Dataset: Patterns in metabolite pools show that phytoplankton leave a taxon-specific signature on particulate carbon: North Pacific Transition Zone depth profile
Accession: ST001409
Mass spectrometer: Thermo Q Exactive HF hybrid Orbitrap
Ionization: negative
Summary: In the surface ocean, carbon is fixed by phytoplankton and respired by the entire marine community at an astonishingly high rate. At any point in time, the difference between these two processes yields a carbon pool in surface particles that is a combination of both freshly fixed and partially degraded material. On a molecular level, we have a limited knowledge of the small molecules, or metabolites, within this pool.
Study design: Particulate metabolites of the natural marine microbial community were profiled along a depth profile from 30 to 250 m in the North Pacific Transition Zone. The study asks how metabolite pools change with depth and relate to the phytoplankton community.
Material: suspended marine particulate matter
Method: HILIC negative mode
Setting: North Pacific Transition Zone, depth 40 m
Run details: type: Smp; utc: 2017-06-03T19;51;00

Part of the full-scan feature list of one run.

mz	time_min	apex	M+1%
227.576	2.91	2.3e5	-
91.039	2.91	1.2e5	-
151.039	2.92	1.4e5	-
157.015	2.92	1.0e5	-
88.003	2.94	1.8e5	-
138.019	2.94	1.1e5	-
199.097	2.94	1.1e5	-
199.170	2.96	1.4e5	-
205.867	2.97	4.5e5	-
61.010	2.97	2.3e5	-
60.974	2.97	1.7e5	-
100.039	2.97	9.2e4	-
250.037	3.00	1.4e5	-
241.997	3.02	1.1e5	-
95.979	3.02	9.6e4	-
105.935	3.03	3.0e5	-
102.055	3.03	1.2e5	-
117.091	3.03	1.1e5	-
212.835	3.05	3.0e5	-
227.202	3.05	1.4e5	-
61.027	3.06	3.8e5	-
125.899	3.06	2.5e5	-
227.574	3.06	2.4e5	-
123.055	3.08	1.4e5	-
238.128	3.08	9.6e4	-
381.204	3.09	2.6e5	-
82.029	3.09	2.0e5	-
103.998	3.11	1.9e5	-
157.015	3.11	1.3e5	-
203.869	3.12	4.4e5	-
426.839	3.12	3.0e5	-
348.871	3.12	1.1e5	-
158.008	3.12	1.0e5	-
560.877	3.14	1.7e5	-
107.933	3.14	1.3e5	-
338.910	3.14	1.0e5	-
209.045	3.15	2.6e5	-
127.896	3.15	1.4e5	-
235.109	3.17	1.8e5	-
196.867	3.17	1.6e5	-
140.010	3.18	1.2e5	-
256.237	3.20	2.0e5	-
107.035	3.23	4.5e5	-
60.975	3.23	2.0e5	-
72.992	3.23	1.2e5	-
216.830	3.24	1.4e5	-
213.073	3.26	1.4e5	-
214.833	3.27	3.0e5	-
428.838	3.27	2.5e5	-
346.873	3.27	2.1e5	-
157.050	3.29	1.9e5	-
91.039	3.29	1.3e5	-
130.930	3.30	1.8e5	-
151.039	3.30	1.4e5	-
182.012	3.32	3.5e5	-
227.577	3.33	2.1e5	-
141.055	3.35	1.1e5	-
72.992	3.36	1.2e5	-
132.056	3.38	4.6e5	-
82.040	3.38	4.6e5	-
124.051	3.38	2.5e5	-
134.035	3.38	2.5e5	-
81.045	3.38	1.9e5	-
79.956	3.41	1.3e5	-
89.023	3.43	1.5e5	-
226.054	3.44	1.3e5	-
101.023	3.46	1.4e5	-
154.087	3.46	1.4e5	-
256.087	3.49	1.9e5	-
88.003	3.52	1.5e5	-
61.036	3.53	3.5e5	-
61.037	3.53	1.6e5	-
250.037	3.53	1.4e5	-
215.074	3.53	1.3e5	-
126.904	3.55	2.7e5	-
61.009	3.59	2.4e5	-
355.099	3.59	1.4e5	-
134.046	3.61	1.5e5	-
125.899	3.61	1.1e5	-
61.004	3.64	3.3e5	-
112.985	3.65	1.9e5	-
157.015	3.65	1.2e5	-
100.039	3.65	1.2e5	-
110.035	3.65	8.9e4	-
138.019	3.67	1.4e5	-
169.069	3.68	3.6e5	-
82.040	3.70	1.6e5	-
78.918	3.70	1.5e5	-
91.029	3.72	1.9e5	-
213.073	3.72	1.5e5	-
355.099	3.72	1.4e5	-
279.136	3.72	1.1e5	-
111.019	3.73	3.7e5	-
206.047	3.73	2.5e5	-
231.135	3.75	2.4e5	-
61.010	3.78	2.1e5	-
61.027	3.82	4.0e5	-
101.023	3.82	1.3e5	-
114.019	3.82	9.9e4	-
137.035	3.84	3.4e5	-
